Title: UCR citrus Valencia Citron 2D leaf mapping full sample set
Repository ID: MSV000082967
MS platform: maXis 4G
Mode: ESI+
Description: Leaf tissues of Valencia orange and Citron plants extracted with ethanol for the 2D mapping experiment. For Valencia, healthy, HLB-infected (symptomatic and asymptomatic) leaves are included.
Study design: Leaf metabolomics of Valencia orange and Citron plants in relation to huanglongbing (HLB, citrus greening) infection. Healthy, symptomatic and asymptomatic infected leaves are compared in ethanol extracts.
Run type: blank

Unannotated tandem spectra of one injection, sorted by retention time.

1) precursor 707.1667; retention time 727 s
short (below 5%): 223.0841; 431.0957; 373.1049; 227.0154; 283.0072; 316.0875; 372.0992 | medium (5-25%): 446.1186; 297.0813 | tall (above 25% of base peak): 707.1660

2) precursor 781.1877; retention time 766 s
short (below 5%): 299.0644; 266.9993; 357.0781; 223.0619; 447.1164; 373.1098 | medium (5-25%): 371.0973; 372.1107; 505.1041 | tall (above 25% of base peak): 781.1904

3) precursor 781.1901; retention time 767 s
short (below 5%): 355.0669; 355.0258; 225.0485; 447.1256; 373.0963 | medium (5-25%): 371.1033; 223.0648; 372.1081; 356.0786 | tall (above 25% of base peak): 781.1927

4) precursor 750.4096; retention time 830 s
medium (5-25%): 693.3426; 712.3844; 387.2090; 695.3541; 489.1796; 694.3493; 696.3584 | tall (above 25% of base peak): 709.3833; 711.3855; 710.3854

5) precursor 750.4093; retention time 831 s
short (below 5%): 694.3644 | medium (5-25%): 712.3820; 693.3495 | tall (above 25% of base peak): 709.3822; 711.3836; 710.3878

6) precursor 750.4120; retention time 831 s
medium (5-25%): 712.3846; 693.3514; 694.3592 | tall (above 25% of base peak): 709.3830; 711.3843; 710.3837

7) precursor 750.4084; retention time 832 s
short (below 5%): 695.3425; 387.2167; 219.0914 | medium (5-25%): 712.3862; 693.3488 | tall (above 25% of base peak): 709.3834; 711.3820; 710.3871

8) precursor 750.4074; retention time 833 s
short (below 5%): 471.1521 | medium (5-25%): 712.3839; 693.3605 | tall (above 25% of base peak): 709.3810; 711.3824; 710.3869

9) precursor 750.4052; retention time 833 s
short (below 5%): 694.3685 | medium (5-25%): 712.3843; 693.3424 | tall (above 25% of base peak): 709.3807; 710.3848; 711.3829

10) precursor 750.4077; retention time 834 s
medium (5-25%): 712.3884; 693.3540; 695.3456; 713.3879; 331.1494; 750.4077 | tall (above 25% of base peak): 709.3825; 710.3857; 711.3831

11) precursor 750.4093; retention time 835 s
short (below 5%): 694.3572 | medium (5-25%): 712.3907; 693.3585; 695.3452 | tall (above 25% of base peak): 709.3806; 710.3846; 711.3835

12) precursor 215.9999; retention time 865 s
medium (5-25%): 174.9858; 193.0045; 80.9461; 175.0342; 175.9764; 192.1032; 133.9343 | tall (above 25% of base peak): 87.9767; 173.9892; 215.9986

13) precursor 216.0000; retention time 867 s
medium (5-25%): 80.9469; 203.0003; 159.9722; 88.9796; 184.8939; 90.9756; 197.1101; 176.1315 | tall (above 25% of base peak): 173.9890; 87.9756

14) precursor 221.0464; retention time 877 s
medium (5-25%): 140.9907; 197.8864; 195.9958; 179.0508; 164.0148; 163.0119; 177.9557 | tall (above 25% of base peak): 162.0094; 138.9917; 148.9859

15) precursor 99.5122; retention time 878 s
medium (5-25%): 98.0005; 92.9805; 91.0057 | tall (above 25% of base peak): 97.0093; 88.0038; 89.0038

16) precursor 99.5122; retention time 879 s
medium (5-25%): 78.9971; 98.0055; 88.9998; 83.9930; 91.0043; 75.9839; 96.0043; 79.9942 | tall (above 25% of base peak): 97.0094; 88.0040

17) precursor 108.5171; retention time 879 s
short (below 5%): 107.0127 | medium (5-25%): 89.0027; 80.9286; 85.0052; 87.0095; 96.0111; 98.9497 | tall (above 25% of base peak): 98.0130

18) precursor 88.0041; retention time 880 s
tall (above 25% of base peak): 81.9965; 74.9979; 88.0040; 83.9935

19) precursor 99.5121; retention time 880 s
medium (5-25%): 98.0045; 89.0025; 79.9960; 78.9958; 87.0070; 84.9941; 74.9452; 83.9962 | tall (above 25% of base peak): 97.0090; 88.0037

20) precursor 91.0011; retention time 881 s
short (below 5%): 76.9289; 82.9261 | medium (5-25%): 79.9973; 83.9977 | tall (above 25% of base peak): 88.0043; 89.0020; 78.9989

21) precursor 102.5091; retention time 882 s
medium (5-25%): 97.0272; 90.9993; 91.9983; 90.0012; 100.0048; 86.9892; 93.0029; 100.0270 | tall (above 25% of base peak): 88.0227; 79.0175

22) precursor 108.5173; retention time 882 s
medium (5-25%): 80.9361; 82.9986; 98.0101; 98.9525; 90.9486 | tall (above 25% of base peak): 87.0034; 77.9990; 96.0107; 86.0055; 100.9453

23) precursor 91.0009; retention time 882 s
short (below 5%): 80.9967; 87.0038 | medium (5-25%): 78.9999; 83.9967; 85.0232 | tall (above 25% of base peak): 88.0050; 89.0021

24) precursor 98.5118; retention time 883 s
medium (5-25%): 90.9453; 77.9933 | tall (above 25% of base peak): 97.0084; 96.0095; 87.0051; 88.0036; 82.9948

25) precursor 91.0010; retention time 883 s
medium (5-25%): 89.0187; 75.9978; 85.0219; 79.9960 | tall (above 25% of base peak): 88.0041; 89.0019; 87.0070

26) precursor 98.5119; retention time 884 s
medium (5-25%): 88.0234; 88.0059; 97.0102; 86.0067; 95.0101 | tall (above 25% of base peak): 87.0043; 96.0088; 77.9979; 78.9976

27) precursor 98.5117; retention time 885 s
medium (5-25%): 86.0077; 97.0083; 95.0122; 77.9987; 95.9551; 89.9621; 92.9454; 81.9598 | tall (above 25% of base peak): 87.0039; 96.0093

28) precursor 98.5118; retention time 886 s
medium (5-25%): 90.9475; 77.0010 | tall (above 25% of base peak): 87.0034; 96.0094; 88.0050; 77.9995; 97.0099

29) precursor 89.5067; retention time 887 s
medium (5-25%): 77.9990 | tall (above 25% of base peak): 87.0041

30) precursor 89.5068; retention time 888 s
medium (5-25%): 77.9975; 86.0042 | tall (above 25% of base peak): 87.0042

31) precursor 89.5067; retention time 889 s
medium (5-25%): 77.9981; 86.0057; 82.9972 | tall (above 25% of base peak): 87.0036

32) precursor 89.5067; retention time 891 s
medium (5-25%): 77.9988; 86.0060 | tall (above 25% of base peak): 87.0036

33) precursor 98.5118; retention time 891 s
short (below 5%): 87.9707; 91.9997 | medium (5-25%): 96.0086; 80.0192; 86.0081; 95.0101 | tall (above 25% of base peak): 87.0038; 77.9984

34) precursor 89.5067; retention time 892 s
short (below 5%): 82.9985 | medium (5-25%): 86.0060 | tall (above 25% of base peak): 87.0039; 77.9982

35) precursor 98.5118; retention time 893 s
short (below 5%): 88.0063; 86.0050; 79.0168 | medium (5-25%): 88.0253; 90.9469 | tall (above 25% of base peak): 87.0041; 96.0092; 77.9981

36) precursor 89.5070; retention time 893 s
medium (5-25%): 77.9985; 86.0073; 82.9970 | tall (above 25% of base peak): 87.0039

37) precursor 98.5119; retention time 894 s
short (below 5%): 78.9997; 82.9961 | medium (5-25%): 86.0060; 77.9976; 90.9439; 90.0079; 95.0068 | tall (above 25% of base peak): 87.0033; 96.0086

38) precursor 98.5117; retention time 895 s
short (below 5%): 89.9392 | medium (5-25%): 97.0114; 89.9635; 88.0034; 95.0102; 79.0195; 82.9937 | tall (above 25% of base peak): 87.0030; 96.0095; 77.9999

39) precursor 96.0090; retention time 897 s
short (below 5%): 89.0023 | medium (5-25%): 96.0092; 82.9965; 90.9476 | tall (above 25% of base peak): 87.0040; 77.9991

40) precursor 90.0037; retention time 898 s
short (below 5%): 78.9977 | medium (5-25%): 77.9987; 88.0050; 86.0058 | tall (above 25% of base peak): 87.0046

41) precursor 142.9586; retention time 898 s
medium (5-25%): 118.9441; 122.9719; 86.9457; 113.9780; 115.9394; 120.0258; 88.9299 | tall (above 25% of base peak): 121.9657; 131.9615; 140.9506

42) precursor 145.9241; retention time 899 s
short (below 5%): 88.9801; 122.9588; 143.9771 | medium (5-25%): 133.9615; 123.9651; 98.9781 | tall (above 25% of base peak): 121.9659; 131.9628

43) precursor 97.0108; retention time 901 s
medium (5-25%): 77.9989; 87.0718; 90.9492; 75.9231; 81.9376 | tall (above 25% of base peak): 87.0044; 88.0020

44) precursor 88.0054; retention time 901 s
medium (5-25%): 86.0064 | tall (above 25% of base peak): 77.0015
